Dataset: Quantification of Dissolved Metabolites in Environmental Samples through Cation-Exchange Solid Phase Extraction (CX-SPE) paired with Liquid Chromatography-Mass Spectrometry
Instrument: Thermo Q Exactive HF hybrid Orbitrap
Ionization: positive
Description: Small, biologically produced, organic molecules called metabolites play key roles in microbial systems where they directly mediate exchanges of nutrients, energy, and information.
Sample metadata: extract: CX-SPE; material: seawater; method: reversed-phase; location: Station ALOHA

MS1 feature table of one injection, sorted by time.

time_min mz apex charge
7.07 187.112 8.3e4 -
7.07 303.069 1.3e5 -
7.08 207.102 2.1e5 -
7.08 265.126 1.2e5 -
7.08 230.096 1.1e5 -
7.08 298.157 5.9e5 1
7.08 348.127 1.2e5 -
7.08 241.141 1.1e5 -
7.09 219.102 3.3e5 1
7.09 227.070 2.3e5 -
7.09 157.122 1.5e5 -
7.10 229.068 1.7e5 -
7.11 428.117 2.3e5 1
7.11 393.079 1.3e5 -
7.11 213.131 1.3e5 -
7.11 299.092 1.1e5 -
7.11 223.115 1.0e5 -
7.11 490.064 1.5e5 1
7.11 350.175 8.5e4 -
7.12 188.563 4.9e5 -
7.13 305.139 1.2e5 -
7.13 260.113 1.3e5 -
7.14 111.021 4.3e5 -
7.14 219.138 2.0e5 -
7.14 124.041 1.3e5 -
7.14 282.207 2.8e5 1
7.16 233.154 1.2e5 -
7.17 284.222 1.0e5 -
7.18 273.089 9.0e4 -
7.18 233.111 1.9e5 -
7.18 278.118 1.6e5 1
7.19 178.123 1.9e5 -
7.19 221.117 1.2e5 -
7.20 203.107 5.2e5 1
7.20 109.023 3.0e5 -
7.20 221.154 1.1e5 -
7.20 188.563 4.4e5 -
7.20 260.128 1.3e5 -
7.20 186.091 8.4e4 -
7.21 336.160 2.3e5 1
7.21 201.560 9.5e4 -
7.21 110.519 9.3e4 -
7.21 188.543 9.3e4 -
7.21 380.186 8.8e4 -
7.21 190.123 1.5e5 -
7.21 226.144 9.6e4 -
7.23 169.075 2.3e5 2
7.23 189.589 1.9e5 2
7.23 337.144 1.7e5 -
7.23 296.117 9.5e4 -
7.23 228.105 9.1e4 -
7.23 275.164 8.4e4 -
7.23 227.070 4.7e5 1
7.23 217.144 3.8e5 1
7.23 212.165 3.2e5 1
7.23 211.079 2.7e5 -
7.23 230.175 2.3e5 -
7.23 244.170 2.2e5 1
7.23 199.133 1.6e5 -
7.23 153.127 1.4e5 -
7.23 135.117 1.1e5 -
7.23 300.196 1.0e5 -
7.23 502.100 9.4e4 -
7.23 256.137 8.3e4 -
7.24 440.153 5.1e5 1
7.24 405.116 4.5e5 1
7.24 194.552 2.1e5 2
7.24 165.128 2.0e5 -
7.24 124.041 1.2e5 -
7.25 235.097 4.9e5 1
7.25 198.565 9.1e4 -
7.25 518.095 3.0e5 1
7.25 461.103 1.3e5 -
7.25 450.174 8.9e4 -
7.26 271.079 1.2e5 -
7.27 188.563 3.8e5 -
7.27 256.046 1.5e5 -
7.27 257.117 9.7e4 -
7.27 204.139 8.7e4 -
7.27 364.191 2.0e5 1
7.27 199.566 1.1e5 -
7.28 186.556 1.5e5 -
7.29 220.079 1.3e5 -
7.29 277.180 1.7e5 -
7.29 225.094 1.5e5 -
7.29 217.086 1.2e5 -
7.30 207.084 5.0e5 1
7.30 314.212 1.1e5 -
7.30 210.092 4.3e5 1
7.30 319.154 1.7e5 -
7.30 312.196 1.5e5 -
7.31 235.115 2.1e5 1
7.32 237.094 9.2e4 -
7.32 299.092 1.0e5 -
7.32 210.050 9.7e4 -
7.33 239.016 3.2e5 1
7.33 281.081 2.2e5 1
7.33 312.253 1.1e5 -
7.33 257.027 5.6e5 1
7.33 181.122 4.1e5 1
7.33 320.165 1.3e5 -
7.34 223.064 1.7e5 -
7.34 320.132 1.0e5 -
7.34 227.107 2.1e5 1
7.35 157.122 8.4e4 -
7.36 267.069 9.6e4 -
7.36 177.091 3.2e5 -
7.36 139.112 9.6e4 -
7.38 188.564 3.8e5 -
7.39 251.070 5.1e5 1
7.39 269.081 3.8e5 1
7.39 245.117 3.2e5 1
7.39 215.557 3.0e5 2
7.39 229.086 2.7e5 -
7.39 290.175 8.4e4 -
7.39 189.091 5.1e5 1
7.39 207.102 1.7e5 -
7.39 124.041 1.3e5 -
7.39 376.155 1.0e5 -
7.39 227.074 8.3e4 -
7.40 191.107 2.7e5 1
7.40 223.115 4.7e5 1
7.41 168.010 8.3e4 -
7.42 181.090 1.3e5 -
7.42 188.563 4.4e5 -
7.43 123.046 1.8e5 -
7.44 194.154 5.5e5 1
7.44 263.074 8.1e4 -
7.44 277.155 1.9e5 1
7.44 110.521 1.3e5 -
7.45 188.564 4.1e5 -
7.45 200.008 1.6e5 -
7.45 291.159 1.6e5 -
7.45 249.185 1.5e5 1
7.45 124.041 1.2e5 -
7.45 165.068 9.5e4 -
7.46 264.160 3.1e5 1
7.46 271.097 1.8e5 -
7.46 247.539 1.2e5 -
7.46 298.144 1.1e5 -
7.47 237.095 1.8e5 -
7.49 149.023 5.6e5 1
7.49 231.077 3.2e5 1
7.49 232.170 2.9e5 1
7.49 295.173 1.8e5 1
7.49 198.176 1.7e5 -
7.49 350.175 1.7e5 1
7.49 223.097 1.5e5 -
7.49 205.573 1.1e5 -
7.49 283.097 9.9e4 -
7.50 181.122 2.7e5 -
7.50 299.128 2.0e5 1
7.50 183.079 1.0e5 -
7.50 271.079 9.2e4 -
7.50 216.160 8.9e4 -
7.50 222.515 8.4e4 -
7.51 271.133 1.9e5 -
7.51 289.144 1.5e5 -
7.51 197.167 1.4e5 -
7.51 281.117 1.0e5 -
7.51 116.015 8.4e4 -
7.51 241.228 5.6e5 1
7.51 215.146 1.9e5 -
7.52 188.564 4.6e5 -
7.52 391.332 3.7e5 1
7.52 218.152 3.5e5 1
7.52 233.117 3.0e5 1
7.52 259.178 2.2e5 -
7.52 179.102 2.0e5 2
7.52 181.068 1.1e5 -
7.52 103.038 9.7e4 -
7.52 199.615 8.9e4 -
7.52 143.011 2.5e5 -
7.52 142.034 1.3e5 -
7.52 278.175 9.8e4 -
7.53 269.157 1.6e5 -
7.53 287.164 9.4e4 -
7.53 286.157 3.2e5 -
7.53 143.060 1.0e5 -
7.53 153.033 9.9e4 -
7.54 173.096 1.9e5 -
7.54 384.181 1.8e5 -
7.54 261.185 1.6e5 1
7.54 158.154 4.5e5 1
7.54 331.133 3.1e5 -
7.55 217.086 1.3e5 -
7.55 238.180 8.5e4 -
7.56 264.160 3.2e5 1
7.56 306.207 9.9e4 -
7.56 261.149 4.2e5 1
7.56 190.123 3.7e5 1
7.56 263.164 9.5e4 -
7.56 169.563 9.1e4 -
7.56 332.136 8.6e4 -
7.56 334.180 8.1e4 -
7.57 188.563 4.1e5 -
7.57 257.117 2.2e5 1
7.57 130.533 1.0e5 -
7.58 103.032 2.1e5 -
7.58 199.076 1.7e5 -
7.58 188.563 4.4e5 -
7.58 439.121 2.0e5 1
7.58 409.111 1.2e5 -
7.58 319.154 1.1e5 -
7.59 303.123 2.1e5 1
7.59 177.127 2.8e5 1
7.60 282.207 4.5e5 1
7.60 124.041 1.2e5 -
7.60 189.127 1.2e5 -
7.60 216.565 1.1e5 -
7.60 140.021 3.9e5 -
7.60 172.170 1.4e5 -
7.60 196.052 1.3e5 -
7.61 225.094 3.3e5 1
7.61 299.092 9.6e4 -
7.62 102.533 3.9e5 -
7.62 221.154 1.6e5 -
7.62 95.044 1.6e5 -
7.62 166.065 1.2e5 -
7.62 94.546 1.1e5 -
7.63 232.170 2.5e5 -
7.64 205.086 1.1e5 -
7.64 241.086 1.8e5 1
7.64 229.123 1.3e5 -
7.64 227.070 1.1e5 -
7.65 255.158 8.1e4 -
7.65 124.544 2.6e5 -
7.65 281.117 1.7e5 -
7.66 188.563 5.6e5 -
7.66 246.243 4.2e5 1
7.66 271.133 2.3e5 -
7.67 233.154 1.7e5 -
7.67 227.147 1.1e5 -
7.68 209.077 3.3e5 -
7.68 256.133 8.2e4 -
7.68 280.133 1.6e5 -
7.68 244.133 1.1e5 -
7.70 211.115 4.5e5 1
7.70 282.207 1.7e5 -
7.70 268.133 1.3e5 -
7.70 227.107 1.1e5 -
7.70 216.159 1.1e5 -
7.70 210.572 2.1e5 -
7.70 200.586 1.7e5 -
7.71 160.030 5.2e5 2
7.71 233.063 3.3e5 -
7.71 195.050 2.6e5 -
7.71 237.131 1.7e5 -
7.71 283.006 1.6e5 -
7.71 252.045 9.2e4 -
7.71 293.168 9.1e4 -
7.71 185.559 8.9e4 -
7.71 254.078 5.6e5 -
7.71 175.535 2.4e5 -
7.71 382.043 1.5e5 -
7.71 224.012 1.3e5 -
7.71 147.035 1.1e5 -
7.71 217.561 8.9e4 -
7.71 197.565 8.8e4 -
7.71 397.085 8.3e4 -
7.72 439.154 4.8e5 -
7.72 209.573 4.0e5 -
7.72 456.148 2.6e5 -
7.72 281.078 2.2e5 -
7.72 261.563 1.7e5 -
7.72 288.071 1.3e5 -
7.72 184.540 1.0e5 -
7.72 295.003 8.5e4 -
7.72 267.099 4.4e5 -
7.72 466.659 4.1e5 2
7.72 315.095 3.0e5 -
7.72 317.091 3.0e5 -
7.72 439.121 2.8e5 1
7.72 168.050 2.7e5 -
7.72 348.609 2.7e5 -
7.72 200.045 2.6e5 -
7.72 364.118 2.1e5 -
7.72 255.116 1.9e5 -
7.72 453.628 1.8e5 -
7.72 296.038 1.7e5 -
7.72 331.615 1.5e5 -
7.72 343.090 1.5e5 -
7.72 491.110 1.3e5 -
7.72 295.601 1.3e5 -
7.72 354.089 1.3e5 -
7.72 341.615 1.1e5 -
7.72 373.099 1.0e5 -
7.72 318.555 1.0e5 -
7.72 503.093 9.9e4 -
7.72 384.040 9.6e4 -
7.72 255.076 8.9e4 -
7.73 427.172 6.0e5 1
7.73 277.098 5.9e5 1
7.73 362.113 4.6e5 2
7.73 552.151 4.5e5 1
7.73 449.154 4.3e5 2
7.73 259.148 4.2e5 -
7.73 724.207 4.0e5 1
7.73 714.178 3.9e5 1
7.73 380.631 3.5e5 2
7.73 271.096 3.4e5 -
7.73 298.042 3.1e5 -
7.73 237.000 2.5e5 -
7.73 341.600 2.4e5 2
7.73 501.096 2.4e5 -
7.73 345.086 2.2e5 -
7.73 487.152 2.1e5 -
7.73 369.101 2.0e5 -
7.73 404.583 1.7e5 -
7.73 372.101 1.6e5 -
7.73 617.666 1.6e5 -
7.73 447.347 1.5e5 -
7.73 323.091 1.4e5 -
7.73 371.085 1.4e5 -
7.73 330.059 1.4e5 -
7.73 159.011 1.3e5 -
7.73 283.096 1.3e5 -
7.73 356.092 1.2e5 -
7.73 159.026 1.2e5 -
7.73 247.097 1.2e5 -
7.73 296.000 1.1e5 -
7.73 347.590 9.7e4 -
7.73 180.990 9.6e4 -
7.73 277.084 9.3e4 -
7.73 159.025 9.3e4 -
7.73 444.199 9.3e4 -
7.73 199.054 5.0e5 -
7.73 189.065 4.0e5 -
7.73 353.127 3.8e5 2
7.73 233.063 3.8e5 2
7.73 182.027 3.5e5 -
7.73 222.513 3.0e5 -
7.73 213.277 2.9e5 -
7.73 286.073 2.9e5 2
7.73 214.906 2.8e5 -
7.73 119.062 2.8e5 -
7.73 489.147 2.7e5 -
7.73 197.048 2.6e5 -
7.73 255.102 2.5e5 -
7.73 354.033 2.2e5 -
7.73 355.613 2.0e5 -
7.73 462.154 1.9e5 -
7.73 212.074 1.7e5 -
7.73 198.046 1.4e5 -
7.73 213.858 1.3e5 -
7.73 391.065 1.1e5 -
7.73 216.561 1.1e5 -
7.73 192.057 1.0e5 -
7.73 142.000 1.0e5 -
7.73 263.580 1.0e5 -
7.73 367.106 9.9e4 -
7.73 286.614 9.6e4 -
7.73 214.322 9.5e4 -
7.73 286.095 9.3e4 -
7.73 356.059 8.6e4 -
7.74 188.561 3.4e5 -
7.74 283.074 3.3e5 2
7.74 439.656 2.8e5 -
7.74 287.071 2.3e5 2
7.74 450.083 2.0e5 -
7.74 246.058 1.6e5 -
7.74 511.626 1.2e5 -
7.74 425.097 1.1e5 -
7.74 506.111 1.1e5 -
7.74 316.053 9.0e4 -
7.74 252.973 8.4e4 -
7.74 241.086 1.4e5 -
7.74 267.601 1.3e5 -
7.74 276.091 1.2e5 -
7.74 202.043 1.2e5 -
7.74 526.145 9.6e4 -
7.74 98.985 9.3e4 -
7.74 336.160 9.2e4 -
7.74 554.099 8.9e4 -
7.75 405.116 6.0e5 1
7.75 254.574 2.4e5 -
7.75 197.046 1.8e5 -
7.75 445.108 1.7e5 -
7.75 253.118 1.6e5 -
7.75 180.544 1.4e5 -
7.75 287.128 1.2e5 -
7.75 200.038 1.1e5 -
7.75 275.594 1.1e5 -
7.75 255.011 1.1e5 -
7.75 195.550 8.7e4 -
7.75 152.042 8.6e4 -
7.75 262.050 4.4e5 -
7.75 329.040 1.9e5 -
7.75 324.033 1.4e5 -
7.75 205.122 1.3e5 -
7.75 314.090 1.3e5 -
7.75 159.560 1.1e5 -
7.75 343.062 1.1e5 -
7.75 210.185 1.0e5 -
7.75 233.081 1.0e5 -
7.75 255.065 9.3e4 -
7.75 91.029 8.2e4 -
7.76 181.072 3.2e5 -
7.76 180.573 2.0e5 -
7.76 201.043 1.6e5 -
